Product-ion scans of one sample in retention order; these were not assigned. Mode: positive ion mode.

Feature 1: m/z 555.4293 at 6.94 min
- dominant [> 50 %]: 255.232
- minor [5–20 %]: 256.236 / 537.400 / 555.429

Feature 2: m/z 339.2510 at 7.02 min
- dominant [> 50 %]: 339.254
- minor [5–20 %]: 76.039 / 97.991 / 152.062 / 165.165 / 223.029 / 259.213 / 285.816 / 313.229 / 337.255 / 337.320
- trace [≤ 5 %]: 160.091 / 205.099 / 262.164

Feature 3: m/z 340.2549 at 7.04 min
- dominant [> 50 %]: 97.102 / 109.100 / 130.087 / 131.084 / 138.108 / 340.251
- major [20–50 %]: 76.041 / 95.085 / 132.089 / 213.200 / 219.208 / 239.239 / 330.252

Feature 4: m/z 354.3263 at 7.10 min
- dominant [> 50 %]: 331.303 / 338.342
- major [20–50 %]: 313.298
- minor [5–20 %]: 80.950 / 82.076 / 89.043 / 101.043 / 111.114 / 141.108 / 209.955 / 231.141 / 237.136 / 265.290 / 295.282 / 314.008 / 331.258 / 332.303 / 339.354

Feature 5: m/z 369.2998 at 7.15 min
- dominant [> 50 %]: 369.297
- minor [5–20 %]: 77.005 / 97.101 / 118.031 / 127.148 / 131.076 / 133.089 / 136.042 / 216.102 / 261.267 / 263.147 / 311.127 / 353.228 / 367.172
- trace [≤ 5 %]: 259.237 / 283.274 / 349.333 / 360.272

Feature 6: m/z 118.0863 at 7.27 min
- dominant [> 50 %]: 118.087
- minor [5–20 %]: 100.041

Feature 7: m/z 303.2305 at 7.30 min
- dominant [> 50 %]: 80.051
- major [20–50 %]: 121.102 / 125.132 / 151.068 / 159.119 / 200.043
- minor [5–20 %]: 298.913

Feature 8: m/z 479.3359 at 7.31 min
- dominant [> 50 %]: 479.340
- minor [5–20 %]: 85.102 / 98.984 / 120.078 / 121.103 / 125.097 / 133.088 / 146.108 / 166.083 / 242.240 / 298.989 / 313.252 / 339.288 / 364.170 / 371.110 / 408.221 / 476.363
- trace [≤ 5 %]: 381.320

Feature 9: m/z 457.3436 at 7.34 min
- dominant [> 50 %]: 283.230 / 300.805 / 331.306 / 419.093 / 441.241 / 455.339
- major [20–50 %]: 97.058 / 251.146 / 279.223 / 307.271 / 441.369 / 455.115 / 455.167

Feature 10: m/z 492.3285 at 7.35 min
- dominant [> 50 %]: 283.263
- major [20–50 %]: 284.267
- minor [5–20 %]: 89.060 / 101.055 / 127.166 / 133.087 / 171.140 / 177.111 / 200.185 / 239.237 / 257.177 / 259.132 / 435.310 / 436.325 / 466.059 / 490.389
- trace [≤ 5 %]: 474.263 / 481.274

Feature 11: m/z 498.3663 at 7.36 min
- dominant [> 50 %]: 283.263
- minor [5–20 %]: 89.061 / 95.086 / 133.085 / 284.269
- trace [≤ 5 %]: 232.141 / 373.716 / 495.333

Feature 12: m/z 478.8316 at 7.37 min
- dominant [> 50 %]: 283.262
- minor [5–20 %]: 87.044 / 89.061 / 133.086 / 284.264
- trace [≤ 5 %]: 221.136

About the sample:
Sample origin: Homo sapiens
Mass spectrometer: maXis impact HD
Extract: 90% ethanol-water
Material: stool (fecal swab)
Method: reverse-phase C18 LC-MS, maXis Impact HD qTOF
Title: American Gut Phase 1 - Metabolomics
Repository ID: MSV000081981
